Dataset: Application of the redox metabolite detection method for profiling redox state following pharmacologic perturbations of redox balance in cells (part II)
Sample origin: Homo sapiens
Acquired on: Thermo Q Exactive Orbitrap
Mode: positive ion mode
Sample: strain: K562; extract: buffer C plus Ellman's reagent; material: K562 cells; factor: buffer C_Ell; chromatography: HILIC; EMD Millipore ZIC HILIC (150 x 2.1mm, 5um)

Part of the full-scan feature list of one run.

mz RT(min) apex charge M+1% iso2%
244.165 7.35 1.3e5 - - -
187.107 7.35 1.2e5 - - -
144.138 7.35 1.1e5 - - -
109.076 7.35 8.9e4 - - -
138.055 7.35 6.8e4 - - -
226.045 7.39 9.4e5 1 9 -
285.058 7.39 5.1e5 - - -
220.037 7.39 2.6e5 - - -
126.103 7.39 2.4e5 - - -
171.074 7.39 2.3e5 - - -
372.959 7.39 2.0e5 - - -
385.219 7.39 1.7e5 - - -
301.031 7.39 1.6e5 - - -
119.085 7.39 1.3e5 - - -
448.991 7.39 1.3e5 - - -
446.069 7.39 1.2e5 - - -
123.092 7.39 1.1e5 - - -
218.102 7.39 1.1e5 - - -
762.589 7.39 1.0e5 - - -
537.165 7.39 9.7e4 - - -
154.134 7.39 8.9e4 - - -
129.064 7.39 8.2e4 - - -
300.201 7.39 8.0e4 - - -
538.163 7.39 7.5e4 - - -
440.942 7.39 7.1e4 - - -
90.091 7.39 6.4e4 - - -
188.101 7.42 1.0e6 - - -
174.085 7.42 7.1e5 - - -
263.076 7.42 6.7e5 1 12 -
277.089 7.42 3.7e5 - - -
171.090 7.42 3.6e5 - - -
175.058 7.42 3.3e5 - - -
121.065 7.42 2.9e5 - - -
183.078 7.42 2.8e5 - - -
142.096 7.42 2.7e5 - - -
219.097 7.42 2.6e5 - - -
236.072 7.42 2.1e5 - - -
344.133 7.42 2.0e5 - - -
191.105 7.42 1.8e5 - - -
429.100 7.42 1.7e5 - - -
215.064 7.42 1.6e5 - - -
448.363 7.42 1.5e5 - - -
431.384 7.42 1.5e5 - - -
125.071 7.42 1.4e5 - - -
91.054 7.42 1.4e5 - - -
137.060 7.42 1.4e5 - - -
381.179 7.42 1.3e5 - - -
127.076 7.42 1.1e5 - - -
261.054 7.42 1.1e5 - - -
174.019 7.42 9.7e4 - - -
288.202 7.42 9.6e4 - - -
209.069 7.42 8.6e4 - - -
560.469 7.42 7.6e4 - - -
107.049 7.42 7.5e4 - - -
440.053 7.42 7.3e4 - - -
255.008 7.42 6.9e4 - - -
366.115 7.42 6.6e4 - - -
532.439 7.42 6.6e4 - - -
353.120 7.42 6.5e4 - - -
298.097 7.42 5.5e4 - - -
145.099 7.46 6.9e5 - - -
782.564 7.46 2.5e5 - - -
245.065 7.46 1.8e5 - - -
150.076 7.46 1.4e5 - - -
808.580 7.46 9.6e4 - - -
372.065 7.46 9.3e4 - - -
134.081 7.46 9.0e4 - - -
436.341 7.46 8.1e4 - - -
195.074 7.46 8.0e4 - - -
182.147 7.46 7.3e4 - - -
122.081 7.46 7.3e4 - - -
226.025 7.46 7.2e4 - - -
166.107 7.46 6.9e4 - - -
172.060 7.46 6.3e4 - - -
198.124 7.46 5.9e4 - - -
399.144 7.46 5.6e4 - - -
177.113 7.50 1.0e5 - - -
260.196 7.50 1.0e5 - - -
214.099 7.50 7.1e4 - - -
451.302 7.50 5.9e4 - - -
308.133 7.53 1.7e5 - - -
374.062 7.53 1.1e5 - - -
150.998 7.53 8.4e4 - - -
576.410 7.53 8.0e4 - - -
133.061 7.53 7.5e4 - - -
186.160 7.53 6.9e4 - - -
142.086 7.53 6.2e4 - - -
434.334 7.53 6.0e4 - - -
270.217 7.53 5.5e4 - - -
282.221 7.53 5.3e4 - - -
383.217 7.53 5.3e4 - - -
189.087 7.57 4.1e5 - - -
273.108 7.57 1.2e5 - - -
211.069 7.57 8.7e4 - - -
762.590 7.57 8.5e4 - - -
488.357 7.57 7.6e4 - - -
169.133 7.57 7.5e4 - - -
664.460 7.57 7.2e4 - - -
444.331 7.57 7.2e4 - - -
115.050 7.57 6.7e4 - - -
145.170 7.57 6.4e4 - - -
625.737 7.57 5.8e4 - - -
358.233 7.57 5.5e4 - - -
162.104 7.60 4.2e5 - - -
224.058 7.60 1.7e5 - - -
285.091 7.60 1.2e5 - - -
235.129 7.60 1.0e5 - - -
161.092 7.60 1.0e5 - - -
86.060 7.60 1.0e5 - - -
146.092 7.60 8.9e4 - - -
128.070 7.60 6.7e4 - - -
150.027 7.60 5.5e4 - - -
276.144 7.64 2.9e5 - - -
417.209 7.64 2.0e5 - - -
128.953 7.64 1.5e5 - - -
253.103 7.64 1.3e5 - - -
230.113 7.64 1.2e5 - - -
162.136 7.64 7.8e4 - - -
209.077 7.64 7.6e4 - - -
230.006 7.64 7.6e4 - - -
156.987 7.64 6.1e4 - - -
149.117 7.64 5.1e4 - - -
233.063 7.68 4.5e5 - - -
163.110 7.68 4.4e5 - - -
123.040 7.68 1.3e5 - - -
102.091 7.68 1.2e5 - - -
153.041 7.68 1.1e5 - - -
166.086 7.68 7.5e4 - - -
238.180 7.68 5.8e4 - - -
162.105 7.71 1.0e6 - - -
162.118 7.71 5.5e5 - - -
162.121 7.71 3.4e5 - - -
162.103 7.71 2.7e5 - - -
162.100 7.71 2.5e5 - - -
162.167 7.71 2.5e5 - - -
162.126 7.71 2.5e5 - - -
307.064 7.71 1.3e5 1 15 -
285.081 7.71 1.2e5 - - -
252.095 7.71 1.2e5 - - -
198.128 7.71 7.7e4 - - -
148.060 7.71 7.4e4 - - -
186.076 7.71 7.2e4 - - -
147.092 7.71 6.8e4 - - -
222.043 7.71 5.8e4 - - -
86.096 7.71 5.1e4 - - -
371.113 7.75 1.4e5 - - -
97.991 7.75 1.3e5 - - -
201.087 7.75 1.1e5 - - -
283.001 7.75 9.9e4 - - -
163.042 7.75 7.7e4 - - -
399.250 7.75 7.6e4 - - -
447.347 7.75 7.3e4 - - -
253.129 7.75 6.5e4 - - -
345.224 7.75 6.2e4 - - -
155.107 7.75 5.5e4 - - -
225.098 7.79 1.2e5 - - -
251.075 7.79 1.2e5 - - -
147.115 7.79 7.5e4 - - -
173.056 7.79 7.0e4 - - -
359.203 7.79 6.7e4 - - -
213.063 7.82 3.5e5 - - -
230.186 7.82 2.6e5 - - -
832.114 7.82 2.5e5 - - -
405.569 7.82 2.5e5 - - -
129.066 7.82 2.0e5 - - -
316.188 7.82 1.9e5 - - -
274.187 7.82 1.7e5 - - -
112.076 7.82 1.6e5 - - -
392.192 7.82 1.5e5 - - -
203.041 7.82 1.2e5 - - -
488.177 7.82 1.0e5 - - -
399.081 7.82 8.3e4 - - -
596.216 7.82 7.6e4 - - -
407.075 7.82 7.5e4 - - -
243.095 7.82 7.5e4 - - -
158.081 7.82 7.5e4 - - -
198.124 7.82 7.3e4 - - -
255.008 7.82 6.1e4 - - -
394.083 7.82 5.9e4 - - -
277.089 7.86 8.2e5 - - -
176.111 7.86 6.3e5 - - -
203.043 7.86 1.4e5 - - -
221.113 7.86 1.2e5 - - -
100.112 7.86 1.0e5 - - -
181.090 7.86 1.0e5 - - -
195.074 7.86 9.6e4 - - -
590.123 7.86 9.1e4 - - -
192.086 7.86 8.8e4 - - -
89.035 7.86 8.4e4 - - -
154.134 7.86 7.8e4 - - -
293.063 7.86 7.2e4 - - -
134.081 7.86 6.9e4 - - -
624.170 7.86 6.7e4 - - -
470.261 7.86 5.5e4 - - -
265.179 7.86 5.4e4 - - -
142.086 7.86 5.4e4 - - -
664.461 7.86 5.3e4 - - -
156.102 7.89 6.4e5 - - -
219.026 7.89 5.0e5 - - -
391.101 7.89 4.5e5 1 12 -
236.014 7.89 4.3e5 - - -
414.140 7.89 2.1e5 - - -
220.071 7.89 2.0e5 - - -
390.105 7.89 1.3e5 - - -
163.060 7.89 1.3e5 - - -
413.083 7.89 1.2e5 - - -
854.094 7.89 8.6e4 - - -
226.025 7.89 8.5e4 - - -
189.123 7.89 7.7e4 - - -
97.028 7.89 5.8e4 - - -
172.133 7.89 5.0e4 - - -
145.049 7.93 6.2e5 - - -
198.097 7.93 5.4e5 - - -
241.129 7.93 5.1e5 - - -
147.022 7.93 5.1e5 - - -
249.108 7.93 3.9e5 - - -
85.028 7.93 3.5e5 - - -
261.121 7.93 3.4e5 - - -
127.039 7.93 3.3e5 - - -
193.095 7.93 2.9e5 - - -
130.086 7.93 2.1e5 - - -
143.081 7.93 1.7e5 - - -
114.066 7.93 1.5e5 - - -
386.146 7.93 1.2e5 - - -
389.214 7.93 1.2e5 - - -
222.097 7.93 9.3e4 - - -
414.177 7.93 8.6e4 - - -
159.117 7.93 8.5e4 - - -
203.139 7.93 8.5e4 - - -
401.114 7.93 7.9e4 - - -
281.029 7.93 7.8e4 - - -
212.105 7.93 7.4e4 - - -
307.026 7.93 6.3e4 - - -
157.097 7.93 5.9e4 - - -
284.135 7.93 5.5e4 - - -
591.107 7.93 5.3e4 - - -
460.269 7.93 4.9e4 - - -
244.129 7.97 9.2e5 1 12 -
148.097 7.97 9.1e5 1 8 -
149.027 7.97 6.2e5 - - -
314.084 7.97 5.9e5 1 14 -
376.026 7.97 4.9e5 - - -
274.092 7.97 4.2e5 1 13 -
405.189 7.97 2.2e5 - - -
174.095 7.97 2.2e5 - - -
355.234 7.97 1.1e5 - - -
158.096 7.97 1.1e5 - - -
440.205 7.97 1.0e5 - - -
256.081 7.97 9.4e4 - - -
399.144 7.97 8.7e4 - - -
203.223 7.97 8.7e4 - - -
246.108 7.97 8.5e4 - - -
248.016 7.97 8.4e4 - - -
384.179 7.97 8.1e4 - - -
172.169 7.97 8.0e4 - - -
328.106 7.97 8.0e4 - - -
186.160 7.97 7.0e4 - - -
304.248 7.97 6.5e4 - - -
532.439 7.97 6.4e4 - - -
102.055 7.97 6.1e4 - - -
734.566 7.97 5.4e4 - - -
488.358 7.97 5.1e4 - - -
204.009 8.00 2.0e5 - - -
288.166 8.00 1.5e5 - - -
471.292 8.00 1.1e5 - - -
181.008 8.00 1.0e5 - - -
172.067 8.00 9.7e4 - - -
210.017 8.00 9.4e4 - - -
287.135 8.00 9.0e4 - - -
337.160 8.00 6.7e4 - - -
317.145 8.00 5.5e4 - - -
257.074 8.00 5.4e4 - - -
448.991 8.00 4.9e4 - - -
278.202 8.04 4.8e4 - - -
236.150 8.08 2.7e5 - - -
224.113 8.08 2.1e5 - - -
213.000 8.08 1.0e5 - - -
212.106 8.08 8.9e4 - - -
163.075 8.08 7.1e4 - - -
219.195 8.08 6.1e4 - - -
185.056 8.08 6.1e4 - - -
100.039 8.08 5.2e4 - - -
247.128 8.11 5.6e5 - - -
209.003 8.11 2.7e5 - - -
207.086 8.11 2.0e5 - - -
203.066 8.11 1.8e5 - - -
377.030 8.11 1.2e5 - - -
243.108 8.11 1.1e5 - - -
242.123 8.11 1.0e5 - - -
225.048 8.11 9.5e4 - - -
100.076 8.11 9.4e4 - - -
263.052 8.11 8.3e4 - - -
183.160 8.11 7.1e4 - - -
169.133 8.11 5.8e4 - - -
238.180 8.11 5.6e4 - - -
530.997 8.15 2.8e5 - - -
279.118 8.15 2.7e5 - - -
231.145 8.15 1.7e5 - - -
270.154 8.15 1.2e5 - - -
226.082 8.15 9.6e4 - - -
221.113 8.15 7.5e4 - - -
166.107 8.15 6.7e4 - - -
282.221 8.15 4.9e4 - - -
344.090 8.18 9.7e5 1 13 -
204.086 8.18 4.4e5 - - -
361.208 8.18 3.6e5 1 26 -
406.131 8.18 1.5e5 - - -
276.144 8.18 1.5e5 - - -
375.223 8.18 1.3e5 - - -
117.066 8.18 1.3e5 - - -
444.245 8.18 1.2e5 - - -
419.224 8.18 9.1e4 - - -
150.076 8.18 8.6e4 - - -
291.021 8.18 8.4e4 - - -
283.139 8.18 8.2e4 - - -
186.076 8.18 8.1e4 - - -
173.021 8.18 7.5e4 - - -
193.054 8.18 6.0e4 - - -
213.094 8.18 5.8e4 - - -
84.044 8.18 5.6e4 - - -
175.043 8.18 5.6e4 - - -
160.060 8.18 5.3e4 - - -
269.039 8.22 9.2e5 - - -
227.102 8.22 2.9e5 - - -
395.132 8.22 1.7e5 - - -
565.055 8.22 1.3e5 - - -
372.065 8.22 1.1e5 - - -
174.992 8.22 7.7e4 - - -
143.045 8.22 7.2e4 - - -
198.128 8.22 7.1e4 - - -
447.347 8.22 5.4e4 - - -
259.092 8.26 7.8e5 1 11 -
398.008 8.26 2.3e5 - - -
358.957 8.26 2.1e5 - - -
254.069 8.26 2.0e5 - - -
260.123 8.26 1.9e5 - - -
391.128 8.26 1.5e5 - - -
370.069 8.26 1.4e5 - - -
256.092 8.26 1.4e5 - - -
396.137 8.26 1.2e5 - - -
205.058 8.26 1.0e5 - - -
301.978 8.26 9.8e4 - - -
185.968 8.26 9.7e4 - - -
203.183 8.26 8.4e4 - - -
178.123 8.26 7.2e4 - - -
426.245 8.26 6.8e4 - - -
360.362 8.26 6.6e4 - - -
553.077 8.26 6.0e4 - - -
272.999 8.29 6.3e5 - - -
229.957 8.29 5.1e5 - - -
90.055 8.29 4.5e5 - - -
262.128 8.29 4.1e5 - - -
120.011 8.29 2.9e5 - - -
641.010 8.29 2.9e5 - - -
70.777 8.29 2.1e5 - - -
682.962 8.29 1.9e5 - - -
237.196 8.29 1.4e5 - - -
345.187 8.29 1.3e5 - - -
70.776 8.29 1.3e5 - - -
374.155 8.29 1.2e5 - - -
332.075 8.29 1.2e5 - - -
165.996 8.29 1.1e5 - - -
111.092 8.29 1.0e5 - - -
576.409 8.29 8.6e4 - - -
79.750 8.29 7.7e4 - - -
626.741 8.29 7.6e4 - - -
159.149 8.29 7.5e4 - - -
116.107 8.29 6.6e4 - - -
399.250 8.29 6.4e4 - - -
620.435 8.29 5.8e4 - - -
211.947 8.33 3.4e5 - - -
260.160 8.33 3.2e5 - - -
319.020 8.33 3.1e5 - - -
344.994 8.33 2.2e5 - - -
147.076 8.33 1.9e5 - - -
235.092 8.33 1.5e5 - - -
101.107 8.33 1.1e5 - - -
183.965 8.33 9.0e4 - - -
259.113 8.33 6.7e4 - - -
680.966 8.36 9.8e5 1 29 -
282.118 8.36 9.1e5 1 15 -
190.107 8.36 8.4e5 1 9 -
264.107 8.36 4.1e5 - - -
552.075 8.36 3.2e5 - - -
106.086 8.36 2.2e5 - - -
236.113 8.36 2.0e5 - - -
391.218 8.36 1.4e5 - - -
428.123 8.36 1.2e5 - - -
298.096 8.36 1.0e5 - - -
330.129 8.36 9.4e4 - - -
733.555 8.36 9.1e4 - - -
131.118 8.36 8.4e4 - - -
295.018 8.36 7.4e4 - - -
251.185 8.36 6.4e4 - - -
150.058 8.36 6.1e4 - - -
415.211 8.36 6.1e4 - - -
228.144 8.40 9.8e5 - - -
339.264 8.40 9.1e5 1 19 -
322.106 8.40 8.5e5 - - -
174.087 8.40 8.5e5 - - -
